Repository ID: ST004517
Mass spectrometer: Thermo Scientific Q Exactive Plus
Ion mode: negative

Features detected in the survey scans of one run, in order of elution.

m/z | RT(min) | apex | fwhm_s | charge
97.4392 | 0.70 | 3.2e5 | 7 | -
274.1412 | 0.70 | 2.9e5 | 6 | -
98.9560 | 0.72 | 5.4e5 | 2 | -
283.1052 | 0.74 | 1.3e5 | 3 | -
239.0168 | 0.75 | 7.4e5 | 4 | -
334.1257 | 0.75 | 4.3e5 | 4 | -
188.0678 | 0.75 | 3.7e5 | 5 | -
241.0123 | 0.75 | 2.6e5 | 5 | -
147.0667 | 0.75 | 2.4e5 | 4 | -
317.1468 | 0.75 | 2.1e5 | 4 | -
133.0274 | 0.77 | 7.7e5 | 2 | -
251.1152 | 0.77 | 7.3e5 | 2 | -
289.0446 | 0.77 | 6.1e5 | 2 | -
182.0130 | 0.77 | 4.2e5 | 5 | -
320.1575 | 0.77 | 3.3e5 | 3 | -
355.0884 | 0.77 | 3.0e5 | 7 | -
178.0723 | 0.77 | 2.4e5 | 3 | -
192.0516 | 0.77 | 1.9e5 | 5 | -
333.0599 | 0.77 | 1.5e5 | 5 | -
315.0808 | 0.78 | 9.6e5 | 2 | -
277.0679 | 0.78 | 9.2e5 | 2 | -
259.9309 | 0.78 | 9.1e5 | 3 | -
253.0567 | 0.78 | 9.1e5 | 2 | -
286.0604 | 0.78 | 8.6e5 | 2 | -
204.0046 | 0.78 | 7.8e5 | 2 | -
253.0501 | 0.78 | 7.3e5 | 4 | -
108.9019 | 0.78 | 7.0e5 | 2 | -
164.0388 | 0.78 | 6.4e5 | 3 | -
171.0414 | 0.78 | 5.9e5 | 3 | -
106.9808 | 0.78 | 5.8e5 | 3 | -
343.1113 | 0.78 | 5.8e5 | 2 | -
175.0858 | 0.78 | 5.8e5 | 2 | -
185.0127 | 0.78 | 5.4e5 | 3 | -
226.0393 | 0.78 | 5.1e5 | 3 | -
315.0695 | 0.78 | 5.0e5 | 4 | -
281.9692 | 0.78 | 4.7e5 | 3 | -
134.8948 | 0.78 | 4.6e5 | 2 | -
293.0304 | 0.78 | 4.4e5 | 3 | -
250.0934 | 0.78 | 4.4e5 | 3 | -
157.0618 | 0.78 | 4.2e5 | 3 | -
303.0599 | 0.78 | 3.6e5 | 3 | -
232.0940 | 0.78 | 3.6e5 | 3 | -
259.0131 | 0.78 | 3.5e5 | 4 | -
154.0180 | 0.78 | 3.4e5 | 3 | -
184.0016 | 0.78 | 3.0e5 | 3 | -
294.0834 | 0.78 | 2.9e5 | 4 | -
219.0987 | 0.79 | 9.0e5 | 4 | -
284.0988 | 0.79 | 8.7e5 | 5 | -
318.0504 | 0.79 | 8.4e5 | 6 | -
189.0882 | 0.79 | 7.6e5 | 5 | -
158.0459 | 0.79 | 6.7e5 | 7 | -
152.9957 | 0.79 | 6.3e5 | 4 | -
312.0938 | 0.79 | 6.2e5 | 3 | -
516.2048 | 0.79 | 6.1e5 | 4 | -
217.0475 | 0.79 | 6.1e5 | 6 | -
143.0350 | 0.79 | 5.5e5 | 6 | -
539.1385 | 0.79 | 4.7e5 | 4 | -
356.0065 | 0.79 | 4.0e5 | 4 | -
110.9853 | 0.79 | 3.9e5 | 3 | -
230.0072 | 0.79 | 3.6e5 | 6 | -
343.9951 | 0.79 | 3.1e5 | 4 | -
87.0082 | 0.79 | 3.0e5 | 3 | -
201.0075 | 0.79 | 2.6e5 | 4 | -
246.1096 | 0.79 | 2.0e5 | 3 | -
325.1253 | 0.80 | 9.4e5 | 6 | -
319.1148 | 0.80 | 8.7e5 | 3 | -
88.9881 | 0.80 | 7.6e5 | 5 | -
185.0569 | 0.80 | 6.1e5 | 5 | -
356.1202 | 0.80 | 4.9e5 | 3 | -
122.9758 | 0.80 | 3.8e5 | 6 | -
460.1673 | 0.80 | 3.6e5 | 4 | -
278.0882 | 0.80 | 3.5e5 | 6 | -
318.1307 | 0.80 | 3.3e5 | 7 | -
327.1319 | 0.80 | 3.3e5 | 5 | -
549.1675 | 0.80 | 3.1e5 | 4 | -
291.1200 | 0.80 | 1.5e5 | 5 | -
229.9983 | 0.80 | 1.1e5 | 3 | -
341.1092 | 0.82 | 9.5e5 | 4 | -
160.0616 | 0.82 | 8.8e5 | 6 | -
395.1785 | 0.82 | 7.7e5 | 4 | -
153.9859 | 0.82 | 7.4e5 | 4 | -
131.0350 | 0.82 | 6.9e5 | 6 | -
428.1411 | 0.82 | 6.9e5 | 3 | -
187.0194 | 0.82 | 6.4e5 | 5 | -
285.1094 | 0.82 | 6.3e5 | 3 | -
237.0616 | 0.82 | 6.1e5 | 5 | -
529.1887 | 0.82 | 5.6e5 | 2 | -
360.1417 | 0.82 | 5.3e5 | 5 | -
168.0336 | 0.82 | 5.2e5 | 4 | -
140.9864 | 0.82 | 3.0e5 | 5 | -
236.0777 | 0.83 | 7.1e5 | 4 | -
184.0617 | 0.83 | 6.5e5 | 3 | -
162.0409 | 0.83 | 5.9e5 | 5 | -
100.0403 | 0.83 | 5.4e5 | 3 | -
305.1355 | 0.83 | 4.9e5 | 4 | -
244.0940 | 0.83 | 4.7e5 | 3 | -
248.0777 | 0.83 | 4.5e5 | 5 | -
363.1414 | 0.83 | 4.3e5 | 5 | -
357.1039 | 0.83 | 4.3e5 | 3 | -
337.0782 | 0.83 | 4.2e5 | 3 | -
349.1615 | 0.83 | 3.8e5 | 3 | -
210.0079 | 0.83 | 3.6e5 | 5 | -
327.0937 | 0.83 | 3.6e5 | 4 | -
311.0986 | 0.83 | 2.9e5 | 5 | -
262.0569 | 0.83 | 2.9e5 | 3 | -
221.0305 | 0.83 | 2.8e5 | 3 | -
250.0570 | 0.83 | 2.1e5 | 5 | -
265.0566 | 0.83 | 2.1e5 | 6 | -
313.0441 | 0.83 | 1.6e5 | 5 | -
187.0726 | 0.84 | 1.0e6 | 2 | -
260.0778 | 0.84 | 9.8e5 | 3 | -
228.0515 | 0.84 | 9.4e5 | 2 | -
184.0728 | 0.84 | 9.4e5 | 2 | -
171.0776 | 0.84 | 9.4e5 | 2 | -
93.0458 | 0.84 | 9.2e5 | 2 | -
354.1050 | 0.84 | 8.8e5 | 2 | -
259.1302 | 0.84 | 8.2e5 | 2 | -
163.0613 | 0.84 | 8.1e5 | 8 | -
280.1038 | 0.84 | 8.0e5 | 4 | -
221.0668 | 0.84 | 7.9e5 | 4 | -
321.0832 | 0.84 | 7.9e5 | 5 | -
242.1149 | 0.84 | 7.6e5 | 2 | -
187.0363 | 0.84 | 7.4e5 | 5 | -
216.0515 | 0.84 | 7.4e5 | 5 | -
234.0622 | 0.84 | 7.2e5 | 4 | -
204.1242 | 0.84 | 7.0e5 | 2 | -
232.0463 | 0.84 | 6.6e5 | 5 | -
190.0182 | 0.84 | 6.5e5 | 2 | -
168.0138 | 0.84 | 6.4e5 | 2 | -
206.0671 | 0.84 | 6.1e5 | 3 | -
192.0338 | 0.84 | 5.9e5 | 2 | -
159.0299 | 0.84 | 5.8e5 | 6 | -
345.1307 | 0.84 | 5.7e5 | 2 | -
160.0252 | 0.84 | 5.6e5 | 2 | -
201.1246 | 0.84 | 5.3e5 | 3 | -
256.0940 | 0.84 | 5.0e5 | 2 | -
332.1465 | 0.84 | 4.9e5 | 3 | -
169.0178 | 0.84 | 4.8e5 | 2 | -
144.0302 | 0.84 | 4.8e5 | 7 | -
193.0718 | 0.84 | 4.6e5 | 2 | -
360.1299 | 0.84 | 4.6e5 | 2 | -
376.1002 | 0.84 | 4.6e5 | 2 | -
239.0773 | 0.84 | 4.4e5 | 7 | -
154.0147 | 0.84 | 4.4e5 | 3 | -
322.1144 | 0.84 | 4.4e5 | 3 | -
142.0509 | 0.84 | 4.3e5 | 8 | -
174.0775 | 0.84 | 4.3e5 | 4 | -
423.1626 | 0.84 | 4.3e5 | 3 | -
249.0618 | 0.84 | 4.2e5 | 2 | -
339.0938 | 0.84 | 4.1e5 | 3 | -
305.0193 | 0.84 | 4.0e5 | 3 | -
219.0511 | 0.84 | 4.0e5 | 3 | -
232.0827 | 0.84 | 3.9e5 | 4 | -
223.0825 | 0.84 | 3.9e5 | 5 | -
323.0985 | 0.84 | 3.9e5 | 2 | -
95.0614 | 0.84 | 3.7e5 | 3 | -
231.9416 | 0.84 | 3.6e5 | 2 | -
330.1308 | 0.84 | 3.4e5 | 2 | -
190.0359 | 0.84 | 3.3e5 | 6 | -
85.0295 | 0.84 | 3.3e5 | 8 | -
144.0666 | 0.84 | 3.2e5 | 12 | -
110.0247 | 0.84 | 2.9e5 | 2 | -
190.0722 | 0.84 | 2.9e5 | 6 | -
257.1146 | 0.84 | 2.8e5 | 2 | -
346.1256 | 0.84 | 2.8e5 | 3 | -
332.1106 | 0.84 | 2.7e5 | 4 | -
242.0781 | 0.84 | 2.7e5 | 6 | -
201.0519 | 0.84 | 2.5e5 | 6 | -
203.1039 | 0.84 | 2.5e5 | 5 | -
276.1091 | 0.84 | 2.4e5 | 3 | -
444.1368 | 0.84 | 2.4e5 | 4 | -
262.0934 | 0.84 | 2.4e5 | 6 | -
368.1208 | 0.84 | 2.4e5 | 2 | -
222.0984 | 0.84 | 2.3e5 | 3 | -
316.1151 | 0.84 | 2.2e5 | 4 | -
306.0579 | 0.84 | 2.1e5 | 7 | -
277.0248 | 0.84 | 2.0e5 | 3 | -
140.0830 | 0.84 | 2.0e5 | 5 | -
281.0880 | 0.84 | 1.9e5 | 4 | -
373.2090 | 0.84 | 1.9e5 | 5 | -
98.0247 | 0.84 | 1.7e5 | 4 | -
409.1462 | 0.84 | 1.6e5 | 6 | -
289.1409 | 0.84 | 1.6e5 | 8 | -
283.1039 | 0.84 | 1.4e5 | 4 | -
218.0671 | 0.86 | 7.4e5 | 7 | -
396.1150 | 0.86 | 4.8e5 | 4 | -
138.0561 | 0.86 | 4.3e5 | 4 | -
347.0738 | 0.86 | 4.2e5 | 5 | -
263.0441 | 0.86 | 4.1e5 | 3 | -
279.0390 | 0.86 | 3.9e5 | 3 | -
122.0246 | 0.86 | 3.7e5 | 10 | -
264.0282 | 0.86 | 3.6e5 | 3 | -
230.0670 | 0.86 | 3.2e5 | 5 | -
274.0934 | 0.86 | 2.8e5 | 2 | -
302.1357 | 0.86 | 2.6e5 | 5 | -
255.0374 | 0.86 | 2.4e5 | 3 | -
170.0459 | 0.86 | 2.2e5 | 11 | -
295.0935 | 0.86 | 2.2e5 | 2 | -
138.0196 | 0.86 | 1.8e5 | 7 | -
185.0456 | 0.87 | 3.3e5 | 5 | -
